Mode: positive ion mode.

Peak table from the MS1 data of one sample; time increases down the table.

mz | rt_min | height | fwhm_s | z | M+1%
147.029 | 1.54 | 4.3e1 | 4 | - | -
263.957 | 1.54 | 3.8e1 | 5 | - | -
406.147 | 1.54 | 2.8e1 | 5 | - | -
589.851 | 1.54 | 1.3e1 | 3 | - | -
338.178 | 1.54 | 8.1e0 | 5 | - | -
682.911 | 1.55 | 2.4e1 | 4 | - | -
246.949 | 1.55 | 1.0e1 | 5 | - | -
115.041 | 1.55 | 8.7e0 | 5 | - | -
229.156 | 1.56 | 4.1e1 | 4 | - | -
289.976 | 1.56 | 2.1e1 | 4 | - | -
202.953 | 1.56 | 1.3e1 | 9 | - | -
206.011 | 1.56 | 7.1e0 | 2 | - | -
568.132 | 1.57 | 2.0e1 | 4 | - | -
544.132 | 1.58 | 2.7e1 | 5 | - | -
391.019 | 1.58 | 1.0e1 | 4 | - | -
348.069 | 1.59 | 1.8e1 | 5 | - | -
195.922 | 1.59 | 9.1e0 | 6 | - | -
182.957 | 1.59 | 6.0e0 | 5 | - | -
135.947 | 1.59 | 5.1e0 | 5 | - | -
128.949 | 1.60 | 3.5e1 | 7 | - | -
114.971 | 1.60 | 1.5e1 | 5 | - | -
130.047 | 1.61 | 3.8e1 | 5 | - | -
101.964 | 1.61 | 7.1e0 | 5 | - | -
116.067 | 1.62 | 9.1e0 | 6 | - | -
256.133 | 1.62 | 2.3e1 | 8 | - | -
130.969 | 1.63 | 3.7e1 | 11 | - | -
153.042 | 1.64 | 2.0e1 | 6 | - | -
130.051 | 1.65 | 3.4e1 | 5 | - | -
143.958 | 1.65 | 2.4e1 | 9 | - | -
256.128 | 1.65 | 2.2e1 | 4 | - | -
514.110 | 1.65 | 5.1e0 | 5 | - | -
112.965 | 1.66 | 7.1e0 | 4 | - | -
107.957 | 1.66 | 6.1e0 | 3 | - | -
211.967 | 1.67 | 2.7e1 | 6 | - | -
277.027 | 1.67 | 1.8e1 | 6 | - | -
111.007 | 1.67 | 7.5e0 | 7 | - | -
106.998 | 1.67 | 7.1e0 | 3 | - | -
213.963 | 1.68 | 1.1e1 | 6 | - | -
143.041 | 1.68 | 6.2e0 | 3 | - | -
349.953 | 1.68 | 6.1e0 | 4 | - | -
201.959 | 1.72 | 1.2e1 | 5 | - | -
291.954 | 1.72 | 1.1e1 | 5 | - | -
303.875 | 1.72 | 6.1e0 | 5 | - | -
139.967 | 1.73 | 6.8e0 | 6 | - | -
322.080 | 1.73 | 1.9e1 | 3 | - | -
127.040 | 1.73 | 8.1e0 | 2 | - | -
117.935 | 1.74 | 2.0e1 | 5 | - | -
107.945 | 1.74 | 8.1e0 | 3 | - | -
117.939 | 1.75 | 1.7e1 | 8 | - | -
130.007 | 1.75 | 5.1e0 | 3 | - | -
140.960 | 1.76 | 6.1e0 | 4 | - | -
156.965 | 1.76 | 6.1e0 | 6 | - | -
148.061 | 1.77 | 1.9e1 | 3 | - | -
186.957 | 1.78 | 2.1e1 | 9 | - | -
152.062 | 1.78 | 1.0e1 | 4 | - | -
115.963 | 1.78 | 7.1e0 | 4 | - | -
115.041 | 1.78 | 6.1e0 | 4 | - | -
102.015 | 1.78 | 6.1e0 | 5 | - | -
121.064 | 1.80 | 2.9e1 | 4 | - | -
148.054 | 1.80 | 9.3e0 | 5 | - | -
515.134 | 1.81 | 2.3e1 | 4 | - | -
697.094 | 1.81 | 1.8e1 | 3 | - | -
242.994 | 1.81 | 1.3e1 | 4 | - | -
364.070 | 1.81 | 1.1e1 | 4 | - | -
439.091 | 1.81 | 9.1e0 | 2 | - | -
337.086 | 1.82 | 1.1e1 | 3 | - | -
106.051 | 1.82 | 9.1e0 | 5 | - | -
112.955 | 1.82 | 8.1e0 | 4 | - | -
193.935 | 1.82 | 6.1e0 | 4 | - | -
556.133 | 1.83 | 1.2e1 | 6 | - | -
409.074 | 1.83 | 1.1e1 | 4 | - | -
104.109 | 1.83 | 8.0e0 | 4 | - | -
315.991 | 1.83 | 6.1e0 | 4 | - | -
142.961 | 1.83 | 5.1e0 | 6 | - | -
229.157 | 1.84 | 4.2e1 | 8 | - | -
143.962 | 1.84 | 1.9e1 | 5 | - | -
159.028 | 1.85 | 1.4e1 | 4 | - | -
114.970 | 1.85 | 1.1e1 | 2 | - | -
230.155 | 1.86 | 6.3e0 | 3 | - | -
217.124 | 1.87 | 1.2e1 | 5 | - | -
205.029 | 1.88 | 2.6e1 | 5 | - | -
524.170 | 1.88 | 8.1e0 | 4 | - | -
538.123 | 1.89 | 3.0e1 | 4 | - | -
184.085 | 1.89 | 2.1e1 | 3 | - | -
254.983 | 1.89 | 5.8e0 | 3 | - | -
217.954 | 1.90 | 4.6e1 | 4 | - | -
269.159 | 1.90 | 4.2e1 | 5 | - | -
549.246 | 1.90 | 8.1e0 | 5 | - | -
241.156 | 1.91 | 3.6e1 | 6 | - | -
409.000 | 1.91 | 2.9e1 | 3 | - | -
358.997 | 1.91 | 8.1e0 | 4 | - | -
221.094 | 1.92 | 1.9e1 | 4 | - | -
143.958 | 1.92 | 1.5e1 | 3 | - | -
316.079 | 1.92 | 1.5e1 | 4 | - | -
159.034 | 1.92 | 1.4e1 | 6 | - | -
111.983 | 1.93 | 9.1e0 | 3 | - | -
189.127 | 1.94 | 3.5e1 | 3 | - | -
157.049 | 1.94 | 8.1e0 | 5 | - | -
130.013 | 1.94 | 9.1e0 | 5 | - | -
113.963 | 1.95 | 4.7e1 | 3 | - | -
158.001 | 1.98 | 2.1e1 | 8 | - | -
121.066 | 2.00 | 3.3e1 | 3 | - | -
247.128 | 2.00 | 2.7e1 | 4 | - | -
186.962 | 2.00 | 2.4e1 | 6 | - | -
145.934 | 2.00 | 1.2e1 | 6 | - | -
339.023 | 2.00 | 5.1e0 | 4 | - | -
270.110 | 2.00 | 4.3e1 | 4 | - | -
111.020 | 2.00 | 2.5e1 | 5 | - | -
117.937 | 2.01 | 1.3e1 | 3 | - | -
112.957 | 2.01 | 1.1e1 | 11 | - | -
130.051 | 2.01 | 1.0e1 | 3 | - | -
327.123 | 2.01 | 8.1e0 | 3 | - | -
229.151 | 2.03 | 2.8e1 | 5 | - | -
111.982 | 2.03 | 1.1e1 | 6 | - | -
116.071 | 2.04 | 2.7e1 | 2 | - | -
307.080 | 2.07 | 1.7e1 | 5 | - | -
117.935 | 2.09 | 1.6e1 | 6 | - | -
145.958 | 2.09 | 1.0e1 | 5 | - | -
143.117 | 2.09 | 8.7e0 | 3 | - | -
239.107 | 2.10 | 2.8e1 | 3 | - | -
116.073 | 2.10 | 1.3e1 | 4 | - | -
136.068 | 2.10 | 1.1e1 | 4 | - | -
241.158 | 2.11 | 3.3e1 | 7 | - | -
115.967 | 2.11 | 1.2e1 | 6 | - | -
182.959 | 2.11 | 7.1e0 | 3 | - | -
110.016 | 2.12 | 7.0e0 | 5 | - | -
153.018 | 2.14 | 1.4e1 | 3 | - | -
428.036 | 2.14 | 5.9e0 | 3 | - | -
158.002 | 2.15 | 2.2e1 | 6 | - | -
165.054 | 2.15 | 9.1e0 | 5 | - | -
129.034 | 2.15 | 6.1e0 | 6 | - | -
117.939 | 2.17 | 1.7e1 | 6 | - | -
478.110 | 2.18 | 2.5e1 | 2 | - | -
123.041 | 2.18 | 8.1e0 | 6 | - | -
186.959 | 2.19 | 2.4e1 | 3 | - | -
143.958 | 2.19 | 2.3e1 | 5 | - | -
366.137 | 2.19 | 1.4e1 | 3 | - | -
111.982 | 2.20 | 1.5e1 | 5 | - | -
115.968 | 2.21 | 1.4e1 | 3 | - | -
110.012 | 2.21 | 6.1e0 | 5 | - | -
100.509 | 2.21 | 6.1e0 | 6 | - | -
112.961 | 2.22 | 1.8e1 | 7 | - | -
259.079 | 2.22 | 1.0e1 | 5 | - | -
111.020 | 2.23 | 2.4e1 | 5 | - | -
102.013 | 2.24 | 9.1e0 | 4 | - | -
166.077 | 2.26 | 7.1e0 | 4 | - | -
158.003 | 2.27 | 3.0e1 | 5 | - | -
171.985 | 2.27 | 1.0e1 | 4 | - | -
202.951 | 2.27 | 7.1e0 | 5 | - | -
173.135 | 2.27 | 6.0e0 | 4 | - | -
182.961 | 2.27 | 9.1e0 | 7 | - | -
100.507 | 2.29 | 1.0e1 | 5 | - | -
186.961 | 2.31 | 3.8e1 | 7 | - | -
356.009 | 2.31 | 1.9e1 | 3 | - | -
140.046 | 2.31 | 1.3e1 | 4 | - | -
169.979 | 2.32 | 1.1e1 | 4 | - | -
383.154 | 2.33 | 1.0e1 | 2 | - | -
241.881 | 2.34 | 7.1e0 | 5 | - | -
139.032 | 2.34 | 5.8e0 | 5 | - | -
158.000 | 2.37 | 2.1e1 | 4 | - | -
198.086 | 2.37 | 1.8e1 | 4 | - | -
275.098 | 2.37 | 1.2e1 | 4 | - | -
268.123 | 2.38 | 8.1e0 | 4 | - | -
112.957 | 2.40 | 1.5e1 | 6 | - | -
179.049 | 2.41 | 2.4e1 | 4 | - | -
114.974 | 2.41 | 1.6e1 | 3 | - | -
303.878 | 2.42 | 6.5e0 | 4 | - | -
169.049 | 2.45 | 2.8e1 | 3 | - | -
307.091 | 2.46 | 1.2e1 | 3 | - | -
112.015 | 2.47 | 9.1e0 | 3 | - | -
159.973 | 2.48 | 1.5e1 | 3 | - | -
110.017 | 2.48 | 8.1e0 | 5 | - | -
186.960 | 2.49 | 3.6e1 | 5 | - | -
130.052 | 2.49 | 6.8e0 | 5 | - | -
117.934 | 2.49 | 1.4e1 | 8 | - | -
139.031 | 2.49 | 7.1e0 | 3 | - | -
286.168 | 2.50 | 1.9e1 | 4 | - | -
219.969 | 2.52 | 4.0e1 | 5 | - | -
452.162 | 2.52 | 1.4e1 | 5 | - | -
307.077 | 2.53 | 5.8e0 | 8 | - | -
189.958 | 2.54 | 3.2e1 | 5 | - | -
111.983 | 2.54 | 1.3e1 | 3 | - | -
107.050 | 2.56 | 2.4e1 | 3 | - | -
149.062 | 2.57 | 3.5e1 | 3 | - | -
331.182 | 2.58 | 7.3e0 | 6 | - | -
139.024 | 2.59 | 1.2e1 | 4 | - | -
137.062 | 2.60 | 4.1e1 | 4 | - | -
117.939 | 2.60 | 1.9e1 | 6 | - | -
145.930 | 2.60 | 2.0e1 | 4 | - | -
115.968 | 2.60 | 1.5e1 | 9 | - | -
102.012 | 2.60 | 1.2e1 | 3 | - | -
202.959 | 2.61 | 1.0e1 | 4 | - | -
186.959 | 2.62 | 4.1e1 | 11 | - | -
169.979 | 2.62 | 1.1e1 | 4 | - | -
206.056 | 2.63 | 9.8e0 | 3 | - | -
130.007 | 2.64 | 1.1e1 | 4 | - | -
117.935 | 2.64 | 1.1e1 | 7 | - | -
317.183 | 2.65 | 1.4e1 | 5 | - | -
139.020 | 2.65 | 7.1e0 | 12 | - | -
110.021 | 2.66 | 9.1e0 | 9 | - | -
132.101 | 2.66 | 5.1e0 | 5 | - | -
385.122 | 2.66 | 1.5e1 | 3 | - | -
252.071 | 2.66 | 6.1e0 | 2 | - | -
227.094 | 2.67 | 1.9e1 | 3 | - | -
433.184 | 2.67 | 1.2e1 | 3 | - | -
182.081 | 2.68 | 6.4e0 | 3 | - | -
182.972 | 2.69 | 1.5e1 | 2 | - | -
331.197 | 2.69 | 6.1e0 | 3 | - | -
141.001 | 2.70 | 7.1e0 | 5 | - | -
202.105 | 2.71 | 2.7e1 | 4 | - | -
441.146 | 2.72 | 2.4e1 | 3 | - | -
126.954 | 2.72 | 1.1e1 | 3 | - | -
158.002 | 2.73 | 2.4e1 | 9 | - | -
494.232 | 2.73 | 1.5e1 | 5 | - | -
171.994 | 2.74 | 1.0e1 | 4 | - | -
114.968 | 2.75 | 1.4e1 | 12 | - | -
236.946 | 2.75 | 7.1e0 | 4 | - | -
279.138 | 2.76 | 2.8e1 | 3 | - | -
102.015 | 2.76 | 1.4e1 | 3 | - | -
130.010 | 2.77 | 8.9e0 | 3 | - | -
145.930 | 2.77 | 1.6e1 | 5 | - | -
404.147 | 2.78 | 4.7e1 | 2 | - | -
110.017 | 2.79 | 1.1e1 | 8 | - | -
184.968 | 2.79 | 1.1e1 | 3 | - | -
516.235 | 2.80 | 1.2e1 | 4 | - | -
241.887 | 2.80 | 9.8e0 | 5 | - | -
382.036 | 2.80 | 7.1e0 | 4 | - | -
103.040 | 2.81 | 6.1e0 | 4 | - | -
169.979 | 2.82 | 1.1e1 | 4 | - | -
156.967 | 2.83 | 1.3e1 | 5 | - | -
346.190 | 2.83 | 1.0e1 | 4 | - | -
331.005 | 2.86 | 2.3e1 | 4 | - | -
159.029 | 2.87 | 2.8e1 | 3 | - | -
143.961 | 2.87 | 1.2e1 | 7 | - | -
102.012 | 2.88 | 1.0e1 | 8 | - | -
143.040 | 2.89 | 6.1e0 | 4 | - | -
115.968 | 2.90 | 1.5e1 | 9 | - | -
231.175 | 2.91 | 4.4e1 | 2 | - | -
124.040 | 2.92 | 2.2e1 | 3 | - | -
213.153 | 2.93 | 8.1e0 | 3 | - | -
130.017 | 2.93 | 1.1e1 | 4 | - | -
243.137 | 2.94 | 3.8e1 | 3 | - | -
158.005 | 2.95 | 2.6e1 | 6 | - | -
110.020 | 2.95 | 1.1e1 | 11 | - | -
100.508 | 2.95 | 1.0e1 | 5 | - | -
300.201 | 2.95 | 8.1e0 | 5 | - | -
320.132 | 2.96 | 1.0e1 | 5 | - | -
159.966 | 2.96 | 8.1e0 | 3 | - | -
112.013 | 2.98 | 1.0e1 | 5 | - | -
140.996 | 2.98 | 8.1e0 | 6 | - | -
258.898 | 2.99 | 1.1e1 | 7 | - | -
102.013 | 3.00 | 1.1e1 | 6 | - | -
116.070 | 3.00 | 7.1e0 | 6 | - | -
147.057 | 3.01 | 5.1e0 | 6 | - | -
111.022 | 3.02 | 2.9e1 | 5 | - | -
115.965 | 3.02 | 1.8e1 | 6 | - | -
757.176 | 3.03 | 1.8e1 | 8 | - | -
117.930 | 3.03 | 1.2e1 | 4 | - | -
303.908 | 3.03 | 5.1e0 | 3 | - | -
143.964 | 3.05 | 1.2e1 | 6 | - | -
139.985 | 3.05 | 9.1e0 | 4 | - | -
159.964 | 3.05 | 9.0e0 | 4 | - | -
758.173 | 3.05 | 7.1e0 | 5 | - | -
171.994 | 3.06 | 1.0e1 | 8 | - | -
231.170 | 3.09 | 4.4e1 | 3 | - | -
253.120 | 3.10 | 3.7e1 | 2 | - | -
112.963 | 3.10 | 1.8e1 | 6 | - | -
143.958 | 3.10 | 1.1e1 | 7 | - | -
116.070 | 3.11 | 9.8e0 | 6 | - | -
186.961 | 3.12 | 3.4e1 | 7 | - | -
117.936 | 3.12 | 1.4e1 | 5 | - | -
115.963 | 3.13 | 1.3e1 | 3 | - | -
156.969 | 3.15 | 1.2e1 | 4 | - | -
130.008 | 3.17 | 1.3e1 | 3 | - | -
154.986 | 3.20 | 1.1e1 | 4 | - | -
147.050 | 3.20 | 6.1e0 | 6 | - | -
146.060 | 3.21 | 3.8e1 | 3 | - | -
192.068 | 3.21 | 2.1e1 | 4 | - | -
132.105 | 3.21 | 5.1e0 | 5 | - | -
159.094 | 3.22 | 2.5e1 | 5 | - | -
210.936 | 3.22 | 6.1e0 | 5 | - | -
139.028 | 3.24 | 1.0e1 | 3 | - | -
100.509 | 3.25 | 1.4e1 | 6 | - | -
245.085 | 3.25 | 6.1e0 | 3 | - | -
117.963 | 3.26 | 1.0e1 | 3 | - | -
115.970 | 3.28 | 2.0e1 | 7 | - | -
110.018 | 3.28 | 1.5e1 | 15 | - | -
139.983 | 3.28 | 1.1e1 | 4 | - | -
149.953 | 3.28 | 6.1e0 | 4 | - | -
158.004 | 3.29 | 3.7e1 | 16 | - | -
112.017 | 3.30 | 2.0e1 | 2 | - | -
143.960 | 3.30 | 1.2e1 | 5 | - | -
117.932 | 3.30 | 1.1e1 | 7 | - | -
130.009 | 3.31 | 1.3e1 | 7 | - | -
338.094 | 3.32 | 4.0e1 | 4 | - | -
513.059 | 3.32 | 1.9e1 | 2 | - | -
111.981 | 3.32 | 1.4e1 | 3 | - | -
114.972 | 3.32 | 1.4e1 | 14 | - | -
303.882 | 3.32 | 9.1e0 | 3 | - | -
171.994 | 3.34 | 1.2e1 | 8 | - | -
186.957 | 3.35 | 4.3e1 | 9 | - | -
731.178 | 3.37 | 1.6e1 | 3 | - | -
129.957 | 3.37 | 5.8e0 | 3 | - | -
140.956 | 3.38 | 5.6e0 | 4 | - | -
916.228 | 3.39 | 1.8e1 | 3 | - | -
117.960 | 3.39 | 8.1e0 | 4 | - | -
599.162 | 3.41 | 1.8e1 | 7 | - | -
102.012 | 3.41 | 1.4e1 | 5 | - | -
138.059 | 3.42 | 3.0e1 | 3 | - | -
186.960 | 3.44 | 4.6e1 | 12 | - | -
177.053 | 3.45 | 6.1e0 | 3 | - | -
158.003 | 3.46 | 2.7e1 | 3 | - | -
143.040 | 3.46 | 6.2e0 | 9 | - | -
111.020 | 3.48 | 4.3e1 | 37 | - | -
423.216 | 3.48 | 9.1e0 | 4 | - | -
694.075 | 3.48 | 1.5e1 | 2 | - | -
142.960 | 3.48 | 6.1e0 | 4 | - | -
143.959 | 3.50 | 1.0e1 | 8 | - | -
149.958 | 3.50 | 8.1e0 | 4 | - | -
158.006 | 3.51 | 2.9e1 | 3 | - | -
141.960 | 3.52 | 4.7e1 | 17 | - | -
112.017 | 3.52 | 1.6e1 | 14 | - | -
169.978 | 3.52 | 1.3e1 | 10 | - | -
130.011 | 3.53 | 1.4e1 | 9 | - | -
112.961 | 3.53 | 1.8e1 | 5 | - | -
126.957 | 3.54 | 7.5e0 | 7 | - | -
111.986 | 3.55 | 1.7e1 | 5 | - | -
177.057 | 3.55 | 5.8e0 | 5 | - | -
117.091 | 3.56 | 2.9e1 | 3 | - | -
110.020 | 3.56 | 1.2e1 | 6 | - | -
100.506 | 3.56 | 8.1e0 | 3 | - | -
186.957 | 3.58 | 3.6e1 | 2 | - | -
145.932 | 3.58 | 1.7e1 | 12 | - | -
241.883 | 3.58 | 9.1e0 | 4 | - | -
147.052 | 3.59 | 7.1e0 | 4 | - | -
635.070 | 3.62 | 4.8e1 | 3 | - | -
171.998 | 3.62 | 1.1e1 | 5 | - | -
156.967 | 3.62 | 9.1e0 | 7 | - | -
139.025 | 3.62 | 8.1e0 | 7 | - | -
680.071 | 3.63 | 4.1e1 | 3 | - | -
436.173 | 3.63 | 2.5e1 | 11 | - | -
115.965 | 3.64 | 1.5e1 | 10 | - | -
100.512 | 3.64 | 1.1e1 | 3 | - | -
102.018 | 3.64 | 9.1e0 | 4 | - | -
671.033 | 3.64 | 5.1e0 | 4 | - | -
154.992 | 3.65 | 1.8e1 | 4 | - | -
727.203 | 3.67 | 2.4e1 | 4 | - | -
130.006 | 3.67 | 9.1e0 | 8 | - | -
141.960 | 3.68 | 3.9e1 | 5 | - | -
110.020 | 3.68 | 1.4e1 | 6 | - | -
116.971 | 3.68 | 8.2e0 | 4 | - | -
114.975 | 3.69 | 2.0e1 | 3 | - | -
112.017 | 3.69 | 1.3e1 | 3 | - | -
102.015 | 3.69 | 1.1e1 | 3 | - | -
130.010 | 3.70 | 1.5e1 | 8 | - | -
401.157 | 3.71 | 4.1e1 | 3 | - | -
115.971 | 3.71 | 1.7e1 | 4 | - | -
111.982 | 3.72 | 1.5e1 | 3 | - | -
186.956 | 3.73 | 3.7e1 | 10 | - | -
407.164 | 3.73 | 6.1e0 | 4 | - | -
171.992 | 3.74 | 1.3e1 | 6 | - | -
102.013 | 3.74 | 1.0e1 | 4 | - | -
438.201 | 3.74 | 9.1e0 | 3 | - | -
159.963 | 3.77 | 1.3e1 | 10 | - | -
126.958 | 3.77 | 6.1e0 | 5 | - | -
112.961 | 3.78 | 1.9e1 | 6 | - | -
236.931 | 3.80 | 8.1e0 | 5 | - | -
111.986 | 3.81 | 2.3e1 | 4 | - | -
634.566 | 3.81 | 1.7e1 | 5 | - | -
634.048 | 3.81 | 4.6e1 | 4 | - | -
1213.185 | 3.81 | 8.3e0 | 3 | - | -
263.139 | 3.81 | 7.1e0 | 4 | - | -
607.605 | 3.82 | 4.3e1 | 4 | - | -
597.147 | 3.82 | 3.0e1 | 9 | - | -
1216.208 | 3.82 | 2.5e1 | 5 | - | -
675.080 | 3.82 | 2.2e1 | 7 | 1 | 45
1200.252 | 3.82 | 6.1e0 | 3 | - | -
111.984 | 3.83 | 2.1e1 | 7 | - | -
100.509 | 3.83 | 1.3e1 | 4 | - | -
111.022 | 3.84 | 3.3e1 | 4 | - | -
158.003 | 3.86 | 3.1e1 | 9 | - | -
171.993 | 3.86 | 1.3e1 | 7 | - | -
409.182 | 3.86 | 4.2e1 | 3 | - | -
115.963 | 3.86 | 1.3e1 | 4 | - | -
302.209 | 3.86 | 9.1e0 | 4 | - | -
1163.289 | 3.87 | 2.1e1 | 5 | - | -
145.930 | 3.87 | 1.2e1 | 5 | - | -
406.164 | 3.88 | 3.2e1 | 9 | - | -
1199.213 | 3.89 | 3.2e1 | 2 | 1 | 51
600.622 | 3.89 | 2.3e1 | 2 | - | -
156.974 | 3.91 | 1.7e1 | 4 | - | -
708.074 | 3.91 | 1.5e1 | 4 | - | -
900.152 | 3.91 | 1.0e1 | 3 | - | -
141.960 | 3.92 | 4.5e1 | 12 | - | -
615.591 | 3.93 | 1.8e1 | 3 | - | -
627.158 | 3.94 | 4.7e1 | 3 | - | -
1277.230 | 3.94 | 4.0e1 | 2 | - | -
448.098 | 3.95 | 1.6e1 | 2 | - | -
333.037 | 3.96 | 2.5e1 | 3 | - | -
130.009 | 3.96 | 1.6e1 | 3 | - | -
